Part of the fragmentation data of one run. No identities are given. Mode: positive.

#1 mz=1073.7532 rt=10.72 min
BEGIN PEAKS
81.0304 0.263;
87.0420 0.342;
115.0757 0.195;
203.1297 0.337;
299.1475 0.168;
337.1035 0.190;
345.2337 0.205;
357.1913 0.158;
473.2714 0.211;
707.4677 0.163;
821.5405 0.242;
823.2247 0.200;
861.6194 0.184;
879.0590 0.163;
938.6682 0.168;
991.9739 0.200;
1052.3958 0.216;
1052.6871 0.242;
1053.1954 0.190;
1053.2432 0.311;
1053.7295 0.390;
1054.2450 0.347;
1055.7352 0.174;
1068.7402 0.200;
1070.4862 0.168;
1070.7784 0.158;
1071.2760 0.321;
1073.7524 1.000
END PEAKS

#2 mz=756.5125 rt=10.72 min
BEGIN PEAKS
87.0410 0.750;
186.1207 0.375;
229.1402 0.541;
335.1966 0.417;
337.1057 0.375;
370.7447 0.389;
389.2478 0.417;
431.2668 0.431;
460.1357 0.347;
493.3283 0.500;
495.8278 0.597;
605.4370 0.361;
639.9514 0.444;
669.3029 0.347;
685.4901 0.375;
708.6103 0.347;
733.4893 0.375;
733.9896 0.514;
734.4861 0.805;
738.4644 0.389;
752.5998 0.431;
753.0106 0.361;
753.2863 0.403;
754.0303 1.000;
754.1122 0.458;
754.1837 0.514;
754.5192 0.778;
755.0081 0.375
END PEAKS

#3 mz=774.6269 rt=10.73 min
BEGIN PEAKS
87.0455 0.082;
119.0831 0.085;
158.9652 0.131;
174.9427 0.098;
186.0612 0.092;
236.1299 0.089;
269.0711 0.082;
273.1799 0.190;
283.2760 0.095;
371.1764 0.098;
389.9803 0.092;
474.3092 0.115;
509.3251 0.082;
568.3815 0.115;
578.3979 0.095;
595.0298 0.108;
704.3982 0.115;
706.6312 1.000;
707.6388 0.836;
708.6415 0.148;
709.6656 0.085;
724.8184 0.174;
725.8546 0.108;
728.6371 0.098;
732.3632 0.092;
770.4990 0.105;
771.5146 0.157;
772.5294 0.216
END PEAKS

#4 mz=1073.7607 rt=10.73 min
BEGIN PEAKS
87.0457 0.450;
117.0904 0.291;
186.1231 0.112;
203.1240 0.295;
273.1846 0.127;
649.4050 0.183;
649.4632 0.116;
694.8145 0.108;
706.4760 0.112;
725.1486 0.116;
765.5223 0.147;
771.4969 0.183;
880.5435 0.124;
881.5989 0.203;
898.9155 0.116;
965.5645 0.171;
977.3995 0.124;
1001.7158 0.112;
1031.7858 0.127;
1052.7377 0.131;
1053.2233 0.398;
1053.7404 0.139;
1054.2833 0.147;
1070.2069 0.131;
1070.7666 0.514;
1071.7980 0.124;
1072.1547 0.151;
1073.7462 1.000
END PEAKS

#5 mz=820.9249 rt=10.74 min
BEGIN PEAKS
87.0437 1.000;
229.1387 0.315;
272.1805 0.280;
345.2122 0.220;
345.7048 0.256;
496.3324 0.357;
502.3320 0.232;
533.3651 0.304;
706.5121 0.327;
722.4616 0.220;
737.4835 0.232;
785.5298 0.268;
791.5522 0.286;
795.5460 0.226;
797.8572 0.262;
802.7803 0.226;
802.8917 0.714;
803.2279 0.339;
803.5593 0.619;
806.2340 0.262;
806.8951 0.321;
807.5605 0.262;
817.5588 0.226;
817.9936 0.262;
818.5743 0.738;
818.9269 0.304;
820.9171 0.857
END PEAKS

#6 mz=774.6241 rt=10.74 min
BEGIN PEAKS
113.0651 0.096;
131.0309 0.073;
201.1227 0.080;
222.1181 0.080;
226.9593 0.077;
242.2863 0.075;
256.1615 0.082;
286.7002 0.085;
314.2182 0.106;
365.1255 0.073;
524.3519 0.082;
680.6311 0.094;
694.0610 0.073;
704.6608 0.082;
705.4847 0.143;
706.6304 1.000;
707.6341 0.667;
708.6437 0.139;
708.9852 0.099;
724.8099 0.108;
725.4806 0.075;
769.8306 0.082;
770.5281 0.080;
771.0112 0.136;
771.5041 0.103;
771.6088 0.099;
771.9882 0.073;
772.0372 0.148
END PEAKS

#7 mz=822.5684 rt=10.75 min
BEGIN PEAKS
87.0437 0.060;
99.0797 0.085;
117.0923 0.074;
175.1325 0.106;
255.1619 0.058;
287.1816 0.069;
337.1031 0.086;
343.2115 0.059;
447.3170 0.085;
554.3698 0.090;
583.4005 0.110;
621.4301 0.075;
802.8777 0.095;
803.2446 0.078;
803.5535 0.110;
806.2107 0.065;
806.5635 0.067;
813.0043 0.058;
818.9077 0.082;
819.8975 0.137;
820.2433 0.503;
820.5082 0.070;
820.5663 0.285;
820.6252 0.067;
820.6898 0.095;
820.9141 0.204;
821.0397 0.109;
822.5703 1.000
END PEAKS

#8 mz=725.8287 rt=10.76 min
BEGIN PEAKS
81.0291 0.038;
87.0439 0.173;
99.0833 0.046;
117.0898 0.049;
145.0871 0.039;
186.1298 0.039;
200.1239 0.052;
203.1244 0.034;
229.1470 0.049;
233.1756 0.050;
258.1645 0.043;
267.1788 0.055;
287.1884 0.030;
302.2048 0.035;
325.2223 0.032;
389.2557 0.030;
685.4392 0.258;
686.4423 0.133;
722.5027 0.038;
723.1661 0.236;
723.5044 0.278;
723.6138 0.033;
723.7482 0.030;
723.8403 0.242;
724.0063 0.055;
724.1666 0.120;
724.2578 0.060;
725.8293 1.000
END PEAKS

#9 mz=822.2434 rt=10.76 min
BEGIN PEAKS
158.9657 0.047;
389.2509 0.079;
487.3192 0.047;
495.3230 0.059;
525.8424 0.054;
563.3776 0.047;
583.3898 0.054;
612.9331 0.054;
679.4499 0.073;
680.4706 0.054;
786.5384 0.077;
802.8764 0.069;
802.9225 0.063;
803.2249 0.083;
803.5613 0.061;
803.8993 0.063;
815.2219 0.057;
818.5587 0.056;
819.1110 0.079;
819.2524 0.054;
819.6839 0.090;
819.9003 0.131;
819.9523 0.088;
820.2377 0.282;
820.3635 0.048;
820.5702 0.304;
820.6565 0.051;
822.2318 1.000
END PEAKS

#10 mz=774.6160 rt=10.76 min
BEGIN PEAKS
117.0937 0.056;
131.0540 0.043;
158.9639 0.099;
185.1112 0.068;
215.1627 0.047;
217.1009 0.038;
312.2953 0.038;
336.9964 0.040;
337.1018 0.046;
343.2042 0.040;
372.9866 0.038;
376.2076 0.041;
451.2680 0.050;
504.9750 0.041;
522.9880 0.044;
704.5687 0.043;
706.6315 1.000;
707.6448 0.386;
708.6379 0.118;
722.0352 0.056;
725.1688 0.043;
726.5010 0.047;
728.6143 0.056;
770.4955 0.055;
771.4594 0.086;
771.5676 0.065;
772.0107 0.067;
772.5232 0.050
END PEAKS

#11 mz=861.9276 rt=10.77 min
BEGIN PEAKS
157.1015 0.044;
305.8753 0.043;
313.1942 0.054;
380.2463 0.064;
447.3026 0.074;
467.8110 0.045;
496.8339 0.081;
505.3282 0.045;
524.3632 0.048;
554.3726 0.116;
554.8721 0.054;
563.3833 0.075;
612.4039 0.068;
612.9191 0.069;
621.4131 0.043;
679.4550 0.044;
737.5230 0.057;
738.5031 0.047;
739.5239 0.063;
793.5319 0.045;
795.5523 0.061;
854.2802 0.059;
858.5687 0.065;
859.2800 0.215;
859.6171 0.391;
859.9514 0.294;
860.2834 0.307;
861.9399 1.000
END PEAKS

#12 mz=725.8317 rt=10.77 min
BEGIN PEAKS
81.0323 0.053;
87.0433 0.173;
115.0742 0.044;
157.1219 0.035;
186.1277 0.036;
200.1214 0.096;
215.1446 0.064;
229.1433 0.079;
233.1794 0.035;
244.1692 0.055;
258.1631 0.042;
295.8565 0.046;
316.2091 0.036;
363.9200 0.053;
597.3752 0.036;
598.3943 0.043;
685.4409 0.271;
686.4433 0.171;
709.4689 0.035;
722.5157 0.045;
723.1694 0.248;
723.5027 0.342;
723.6983 0.037;
723.8371 0.234;
724.1770 0.163;
724.2584 0.041;
725.8299 1.000
END PEAKS

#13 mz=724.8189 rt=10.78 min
BEGIN PEAKS
81.0317 0.139;
87.0453 0.273;
117.0937 0.136;
175.1327 0.082;
186.1318 0.054;
200.1263 0.094;
229.1444 0.135;
233.1733 0.069;
247.8257 0.075;
319.2199 0.062;
337.1029 0.111;
539.3481 0.072;
685.4454 0.651;
686.4458 0.215;
718.5053 0.065;
723.1617 0.161;
724.8154 1.000
END PEAKS

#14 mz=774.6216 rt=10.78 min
BEGIN PEAKS
87.0440 0.054;
101.0688 0.054;
221.0414 0.056;
271.8390 0.060;
279.9861 0.068;
295.9937 0.064;
312.2333 0.062;
331.2438 0.072;
429.2051 0.054;
487.3033 0.070;
532.1237 0.074;
675.4963 0.079;
706.6342 1.000;
706.9496 0.064;
707.6310 0.386;
708.6406 0.145;
709.6539 0.058;
725.1423 0.066;
725.2063 0.076;
758.1625 0.064;
760.0727 0.070;
768.4304 0.064;
769.9086 0.064;
770.5215 0.101;
771.0154 0.171;
771.5570 0.070;
771.6336 0.068;
773.0309 0.058
END PEAKS

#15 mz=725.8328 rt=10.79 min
BEGIN PEAKS
81.0294 0.030;
87.0434 0.063;
117.0907 0.071;
157.1024 0.035;
186.1262 0.032;
200.1234 0.051;
203.1270 0.027;
215.1498 0.035;
229.1480 0.038;
233.1740 0.034;
244.1657 0.038;
248.1684 0.033;
258.1598 0.028;
286.8603 0.037;
287.6831 0.036;
322.2144 0.029;
467.3094 0.050;
685.4375 0.194;
686.4349 0.126;
687.4471 0.030;
723.0061 0.028;
723.1585 0.115;
723.4967 0.269;
723.8482 0.152;
723.9991 0.053;
724.1770 0.115;
724.2481 0.072;
725.8333 1.000
END PEAKS

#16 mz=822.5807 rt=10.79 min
BEGIN PEAKS
87.0430 0.059;
99.0787 0.062;
117.0943 0.049;
261.1653 0.039;
309.1226 0.031;
363.9207 0.042;
447.2849 0.034;
539.3521 0.045;
554.3698 0.039;
612.3973 0.035;
632.4263 0.054;
695.4481 0.032;
709.1335 0.040;
738.4904 0.032;
795.5405 0.038;
802.2205 0.035;
802.9113 0.075;
803.2111 0.033;
803.5610 0.058;
804.2349 0.042;
819.2395 0.042;
819.5992 0.052;
819.9059 0.083;
820.2366 0.187;
820.5818 0.156;
820.9052 0.141;
821.0593 0.058;
822.5698 1.000
END PEAKS

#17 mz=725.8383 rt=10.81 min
BEGIN PEAKS
81.0314 0.053;
87.0443 0.128;
117.0899 0.123;
175.1344 0.038;
261.1746 0.044;
313.2003 0.041;
337.1164 0.054;
364.2580 0.041;
567.8704 0.031;
685.4392 0.325;
686.4407 0.126;
712.4689 0.037;
722.5277 0.049;
723.1666 0.092;
723.5038 0.104;
723.8452 0.134;
723.9943 0.061;
724.1802 0.146;
724.2455 0.060;
725.8327 1.000
END PEAKS

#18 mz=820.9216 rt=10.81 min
BEGIN PEAKS
87.0430 0.703;
101.0937 0.251;
175.1326 0.553;
200.1200 0.241;
214.1471 0.236;
337.1045 0.271;
438.2924 0.397;
452.2780 0.236;
496.3622 0.231;
554.8919 0.357;
563.3739 0.281;
603.4147 0.211;
621.4270 0.296;
685.4367 0.231;
707.1837 0.211;
725.1630 0.221;
786.5241 0.231;
802.8887 0.231;
806.2138 0.206;
806.8953 0.216;
817.0652 0.216;
817.3071 0.246;
817.8923 0.246;
818.5759 0.286;
818.9315 0.342;
819.0794 0.332;
820.9233 1.000
END PEAKS

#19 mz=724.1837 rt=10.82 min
BEGIN PEAKS
81.0318 0.208;
87.0436 0.281;
99.0826 0.096;
117.0905 0.217;
175.1342 0.104;
203.1339 0.094;
215.1435 0.233;
229.1399 0.140;
247.8311 0.110;
389.2491 0.121;
685.4371 1.000;
686.4382 0.248;
718.1817 0.113;
721.5031 0.144;
722.4409 0.094;
722.5180 0.163;
724.1741 0.263
END PEAKS

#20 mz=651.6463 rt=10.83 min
BEGIN PEAKS
337.1051 1.000;
338.1075 0.160;
339.1144 0.032;
647.9305 0.034;
648.1158 0.056;
648.3762 0.036;
648.4492 0.056;
649.4274 0.051
END PEAKS

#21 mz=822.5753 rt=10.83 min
BEGIN PEAKS
87.0444 0.078;
99.0778 0.031;
116.0836 0.032;
261.1664 0.027;
402.9477 0.026;
409.2700 0.031;
496.3416 0.027;
525.3563 0.031;
583.3958 0.027;
641.4373 0.032;
670.4492 0.028;
719.5037 0.037;
729.0087 0.030;
737.5029 0.037;
771.5145 0.031;
791.2089 0.028;
802.9054 0.042;
803.0123 0.029;
803.2288 0.076;
803.5704 0.031;
806.5555 0.028;
818.5790 0.055;
819.8931 0.066;
820.2303 0.107;
820.5618 0.266;
820.9183 0.173;
821.0496 0.040;
822.5669 1.000
END PEAKS

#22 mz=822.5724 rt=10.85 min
BEGIN PEAKS
87.0462 0.063;
99.0790 0.047;
175.1062 0.032;
175.1349 0.040;
200.1227 0.027;
229.1485 0.031;
258.1659 0.038;
360.2551 0.043;
380.7592 0.027;
383.2542 0.042;
438.2881 0.058;
505.3347 0.027;
554.3798 0.044;
584.3909 0.036;
612.9094 0.037;
679.4739 0.045;
765.7852 0.030;
802.8923 0.035;
815.2679 0.031;
818.9318 0.047;
819.0248 0.034;
819.2631 0.030;
819.8979 0.080;
820.2360 0.047;
820.5767 0.197;
820.9087 0.187;
821.0363 0.039;
822.5663 1.000
END PEAKS

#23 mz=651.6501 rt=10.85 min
BEGIN PEAKS
337.1037 1.000;
338.1075 0.180;
648.1066 0.077;
648.4382 0.110;
649.4326 0.078
END PEAKS

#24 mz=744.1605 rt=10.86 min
BEGIN PEAKS
87.0436 0.294;
178.1224 0.102;
203.1269 0.125;
215.1423 0.087;
226.9505 0.186;
235.1548 0.105;
247.1616 0.087;
315.2032 0.096;
317.2946 0.087;
337.0810 0.128;
362.9322 0.093;
433.2652 0.108;
492.0780 0.131;
630.0070 0.093;
640.4299 0.122;
672.7775 0.093;
679.0906 0.120;
691.5795 0.096;
724.4358 0.102;
725.5031 0.294;
725.8440 0.152;
726.1619 0.163;
731.5270 0.120;
740.5090 0.105;
741.4971 0.213;
741.9826 0.093;
742.5161 0.207;
744.1616 1.000
END PEAKS

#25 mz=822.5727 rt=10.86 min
BEGIN PEAKS
87.0430 0.028;
115.0748 0.040;
380.2511 0.038;
438.2959 0.044;
452.7980 0.025;
471.8379 0.024;
496.8320 0.025;
505.3370 0.026;
525.3704 0.024;
525.8494 0.024;
563.3829 0.024;
612.9135 0.027;
615.5432 0.028;
670.4564 0.040;
685.4500 0.040;
795.5473 0.025;
802.8825 0.030;
803.5398 0.025;
815.2484 0.032;
819.5779 0.035;
819.8948 0.048;
819.9383 0.037;
820.1799 0.025;
820.2354 0.072;
820.5748 0.223;
820.9226 0.159;
821.0551 0.039;
822.5696 1.000
END PEAKS

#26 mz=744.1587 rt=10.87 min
BEGIN PEAKS
87.0428 0.113;
88.0481 0.104;
221.0792 0.113;
229.1470 0.092;
255.0606 0.125;
321.2034 0.095;
333.1298 0.089;
337.1084 0.147;
357.1886 0.089;
409.7801 0.089;
414.7585 0.095;
423.2642 0.092;
510.3181 0.098;
577.9974 0.089;
647.3988 0.101;
676.6299 0.107;
699.8230 0.098;
704.4956 0.125;
725.4865 0.150;
725.8345 0.238;
726.1776 0.232;
729.4996 0.089;
736.5043 0.116;
740.8512 0.217;
741.4673 0.162;
742.4995 0.327;
742.6108 0.196;
744.1599 1.000
END PEAKS

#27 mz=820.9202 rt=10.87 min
BEGIN PEAKS
99.0803 0.434;
115.0766 0.442;
117.0924 0.582;
175.1302 0.442;
229.1449 0.403;
233.1770 0.380;
302.2107 0.481;
337.1022 0.388;
351.7324 0.380;
380.2480 0.434;
409.2728 0.504;
467.3149 0.411;
496.3317 0.644;
496.8365 0.442;
525.3551 0.504;
554.3684 0.442;
611.4007 0.349;
615.5856 0.651;
679.4453 0.411;
681.4781 0.388;
757.5203 0.380;
778.0580 0.364;
798.0494 0.364;
803.2256 0.621;
816.5638 0.403;
816.8536 0.597;
818.2255 0.434;
820.9197 1.000
END PEAKS

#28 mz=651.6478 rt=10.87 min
BEGIN PEAKS
337.1050 1.000;
338.1084 0.217;
648.1032 0.077;
648.4354 0.098;
649.4088 0.045
END PEAKS

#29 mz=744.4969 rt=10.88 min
BEGIN PEAKS
81.0294 0.074;
87.0458 0.264;
233.1781 0.061;
337.1014 0.065;
341.1920 0.096;
353.9008 0.075;
365.1489 0.067;
370.2428 0.051;
381.6697 0.054;
472.2650 0.065;
626.8652 0.055;
675.6077 0.072;
676.6281 0.086;
689.4482 0.057;
701.4886 0.074;
706.4591 0.052;
724.8112 0.081;
725.5001 0.236;
725.8281 0.107;
726.1718 0.125;
730.5081 0.065;
741.1833 0.074;
741.5341 0.096;
741.8459 0.100;
741.9807 0.107;
742.5052 0.248;
742.8438 0.422;
744.5006 1.000
END PEAKS

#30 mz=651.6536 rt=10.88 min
BEGIN PEAKS
337.1053 1.000;
338.1134 0.141;
339.1186 0.043;
648.4429 0.112;
649.1071 0.031
END PEAKS

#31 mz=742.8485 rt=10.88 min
BEGIN PEAKS
87.0438 0.638;
160.9000 0.362;
230.9964 0.419;
257.1593 0.685;
261.1740 0.333;
291.2248 0.324;
337.1025 0.800;
405.9302 0.381;
435.2182 0.381;
477.1862 0.400;
510.3310 0.333;
538.9535 0.381;
612.4299 0.343;
720.8311 0.324;
725.4959 0.352;
732.6946 0.314;
738.4351 0.305;
738.8629 0.305;
739.1236 0.410;
739.4753 0.428;
740.1309 0.343;
740.4988 0.714;
740.8497 0.314;
742.8477 1.000
END PEAKS

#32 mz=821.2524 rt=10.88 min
BEGIN PEAKS
81.0304 0.392;
87.0425 0.630;
92.9473 0.315;
203.1802 0.273;
204.0345 0.308;
271.1554 0.511;
399.2314 0.280;
438.2922 0.546;
447.3030 0.287;
526.3484 0.322;
554.3717 0.525;
555.3796 0.371;
561.3633 0.469;
603.9091 0.399;
615.5860 0.462;
641.4308 0.287;
737.5006 0.602;
765.4521 0.357;
814.2545 0.420;
814.5762 0.357;
814.9001 0.336;
817.0601 0.357;
817.5703 0.322;
817.8889 0.343;
818.9343 0.497;
819.2501 0.315;
821.2473 1.000
END PEAKS

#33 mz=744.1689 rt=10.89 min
BEGIN PEAKS
87.0440 0.181;
186.1185 0.039;
200.1263 0.064;
203.1318 0.087;
226.9527 0.056;
257.8342 0.045;
258.1629 0.117;
268.9909 0.038;
337.1026 0.101;
341.1974 0.052;
365.1357 0.041;
389.2683 0.040;
669.2318 0.038;
676.6213 0.054;
678.9329 0.044;
701.4924 0.038;
725.5147 0.080;
725.8390 0.078;
726.1544 0.043;
732.3018 0.040;
741.2025 0.066;
741.4868 0.070;
741.5335 0.068;
742.0405 0.039;
742.1293 0.038;
742.5063 0.396;
744.1639 1.000
END PEAKS

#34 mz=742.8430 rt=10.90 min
BEGIN PEAKS
81.0297 0.443;
87.0444 0.677;
117.0910 0.525;
203.1157 0.215;
203.1828 0.222;
229.1452 0.323;
247.8318 0.253;
315.1990 0.234;
337.1031 0.266;
353.9098 0.253;
417.2483 0.234;
509.3190 0.222;
612.6044 0.222;
648.4268 0.215;
706.1619 0.228;
712.4900 0.260;
739.0391 0.310;
739.2639 0.329;
740.4615 0.240;
740.5230 0.386;
741.1827 0.468;
742.8465 1.000
END PEAKS

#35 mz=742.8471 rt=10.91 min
BEGIN PEAKS
81.0303 0.512;
87.0441 0.353;
101.0947 0.299;
115.0768 0.244;
157.1201 0.249;
200.1248 0.353;
226.9510 0.229;
287.1840 0.209;
315.1985 0.373;
319.2121 0.234;
334.8860 0.284;
337.0957 0.194;
365.1512 0.199;
430.3962 0.214;
475.2881 0.229;
676.0168 0.189;
676.6191 0.338;
707.3058 0.224;
709.9985 0.189;
739.5923 0.184;
739.6829 0.239;
741.2007 0.328;
742.8546 1.000
END PEAKS

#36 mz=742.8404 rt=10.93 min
BEGIN PEAKS
87.0438 1.000;
186.1281 0.196;
200.1229 0.211;
203.1299 0.202;
257.1608 0.122;
258.1590 0.131;
313.1978 0.122;
332.9087 0.142;
341.1960 0.148;
417.2367 0.119;
526.3718 0.119;
725.8463 0.116;
728.8079 0.122;
739.2167 0.110;
740.8619 0.240;
741.2008 0.237;
742.8425 0.561
END PEAKS

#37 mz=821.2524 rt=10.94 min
BEGIN PEAKS
117.0935 0.230;
175.1287 0.230;
206.1449 0.214;
363.9171 0.432;
441.2959 0.235;
452.2958 0.272;
458.8066 0.230;
467.3058 0.247;
496.8279 0.284;
525.3541 0.284;
525.8564 0.284;
554.3547 0.276;
563.3855 0.210;
583.3894 0.218;
615.5778 0.428;
641.4346 0.284;
671.4481 0.309;
679.4520 0.263;
737.4905 0.412;
786.0215 0.222;
795.5371 0.478;
798.0544 0.218;
805.6428 0.214;
817.8884 0.218;
818.5968 0.243;
818.9115 0.263;
819.5953 0.230;
821.2538 1.000
END PEAKS

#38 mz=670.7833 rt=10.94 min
BEGIN PEAKS
87.0510 0.800;
101.0934 0.312;
157.1031 0.362;
158.0844 0.337;
184.8805 0.325;
200.1202 0.412;
218.0079 0.375;
226.9503 0.575;
256.1656 0.375;
261.1826 0.575;
337.1088 0.700;
517.0187 0.537;
585.1652 0.463;
587.5596 0.362;
615.5928 0.350;
623.2289 0.450;
624.0910 0.387;
632.4287 0.437;
646.4523 0.425;
651.4500 0.337;
667.1061 1.000;
667.1610 0.412;
667.4580 0.475;
667.7787 0.813;
668.4643 0.837;
668.7858 0.325;
669.1343 0.375;
670.7819 0.575
END PEAKS

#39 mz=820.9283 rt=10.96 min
BEGIN PEAKS
81.0306 0.164;
87.0424 0.403;
99.0797 0.282;
101.0974 0.191;
115.0774 0.159;
157.1224 0.298;
175.1323 0.185;
226.9460 0.231;
260.1718 0.132;
273.1831 0.137;
286.8548 0.159;
337.1035 0.134;
438.2892 0.218;
495.3319 0.126;
496.3329 0.145;
525.3566 0.315;
563.3766 0.183;
583.8923 0.226;
679.4593 0.156;
737.4999 0.175;
795.5471 0.336;
815.5702 0.148;
817.8950 0.148;
818.0508 0.159;
818.5985 0.167;
819.2571 0.368;
820.9204 1.000
END PEAKS

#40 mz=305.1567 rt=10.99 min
BEGIN PEAKS
80.9413 0.025;
90.9787 0.029;
113.0585 0.034;
170.9647 0.035;
207.1089 0.028;
212.2382 0.052;
303.1054 0.023;
305.1564 1.000
END PEAKS

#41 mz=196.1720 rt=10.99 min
BEGIN PEAKS
85.0651 0.540;
155.1390 1.000;
155.1707 0.700;
156.1466 0.400
END PEAKS

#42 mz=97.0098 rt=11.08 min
BEGIN PEAKS
80.9668 0.063;
88.0051 0.360;
97.0098 1.000
END PEAKS

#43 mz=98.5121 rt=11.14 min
BEGIN PEAKS
86.0069 0.058;
87.0039 0.989;
90.9468 0.191;
95.0115 0.051;
96.0094 1.000;
97.0094 0.080
END PEAKS

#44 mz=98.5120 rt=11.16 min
BEGIN PEAKS
77.9983 0.051;
86.0062 0.033;
87.0042 1.000;
88.0040 0.063;
90.9481 0.088;
96.0090 0.806;
97.0092 0.388
END PEAKS

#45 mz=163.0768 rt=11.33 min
BEGIN PEAKS
84.9586 0.054;
102.9661 0.054;
105.0335 0.310;
111.0779 0.062;
113.9627 0.090;
122.0477 0.090;
131.9691 0.082;
132.9584 0.090;
139.9809 0.172;
140.9734 0.051;
143.9592 0.046;
144.9987 0.051;
150.9912 0.072;
160.0742 0.072;
163.0735 1.000
END PEAKS

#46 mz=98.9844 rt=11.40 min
BEGIN PEAKS
77.9992 0.014;
78.9982 0.020;
80.9729 0.030;
87.0044 0.213;
88.0058 0.021;
89.9630 0.014;
90.9464 0.031;
96.0090 0.287;
97.0066 0.038;
98.9843 1.000
END PEAKS

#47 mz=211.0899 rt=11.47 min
BEGIN PEAKS
84.9581 0.064;
105.0337 0.474;
143.9960 0.081;
149.0585 1.000;
150.0666 0.203;
151.0339 0.075;
164.0429 0.084;
170.9126 0.056;
176.1567 0.072;
176.9776 0.056;
178.9318 0.084;
180.8453 0.056;
180.8972 0.067;
185.0072 0.050;
185.9285 0.056;
186.9315 0.092;
188.9268 0.198;
193.9293 0.092;
199.0393 0.059;
200.0924 0.075;
204.9434 0.064;
206.9373 0.050;
209.1288 0.050
END PEAKS

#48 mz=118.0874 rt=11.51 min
BEGIN PEAKS
90.0903 0.047;
94.9445 0.102;
118.0868 1.000
END PEAKS

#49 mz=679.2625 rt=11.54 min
BEGIN PEAKS
105.0342 0.052;
107.0411 0.088;
149.0627 0.110;
163.0689 0.084;
337.0334 0.065;
337.1022 0.218;
338.1019 0.071;
358.7382 0.062;
365.1353 1.000;
366.1380 0.185;
386.8026 0.094;
388.8230 0.065;
394.8058 0.055;
433.8000 0.104;
477.1955 0.091;
516.8519 0.101;
518.4783 0.058;
520.9651 0.058;
568.7051 0.058;
577.6310 0.071;
581.8824 0.075;
583.2549 0.117;
597.2229 0.140;
613.2030 0.055;
630.2774 0.075;
630.6714 0.065;
664.6776 0.094
END PEAKS

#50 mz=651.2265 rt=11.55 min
BEGIN PEAKS
105.0334 0.211;
121.0954 0.040;
149.0525 0.067;
270.2845 0.062;
283.0235 0.048;
306.3368 0.048;
335.8478 0.040;
337.0490 0.081;
337.1033 1.000;
337.1767 0.097;
338.1049 0.264;
338.2149 0.040;
396.2994 0.062;
430.7531 0.048;
436.7680 0.043;
455.7066 0.055;
462.6747 0.067;
483.6852 0.040;
484.7348 0.074;
487.1607 0.102;
488.6742 0.048;
518.6084 0.057;
546.7850 0.059;
548.7530 0.057;
556.2120 0.104;
608.6948 0.057;
608.8708 0.040;
611.7521 0.052
END PEAKS

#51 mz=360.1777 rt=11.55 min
BEGIN PEAKS
105.0322 0.181;
127.0794 0.066;
136.9319 0.039;
149.0624 0.050;
163.0499 0.046;
163.0762 1.000;
188.9277 0.052;
213.9444 0.043;
234.9155 0.053;
262.8915 0.078;
269.0920 0.037;
269.8480 0.037;
271.8968 0.053;
285.8971 0.179;
295.8797 0.041;
297.3387 0.053;
298.8327 0.043;
302.8670 0.037;
311.8742 0.034;
314.8673 0.075;
319.3510 0.053;
319.8854 0.043;
330.8457 0.043;
332.8832 0.103;
337.8972 0.048;
347.8833 0.046;
348.8461 0.034;
354.8718 0.083
END PEAKS

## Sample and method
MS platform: maXis
Sample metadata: run type: blank
Project: Danone fermentation study
Tags: fecal, fermentation, fermented foods
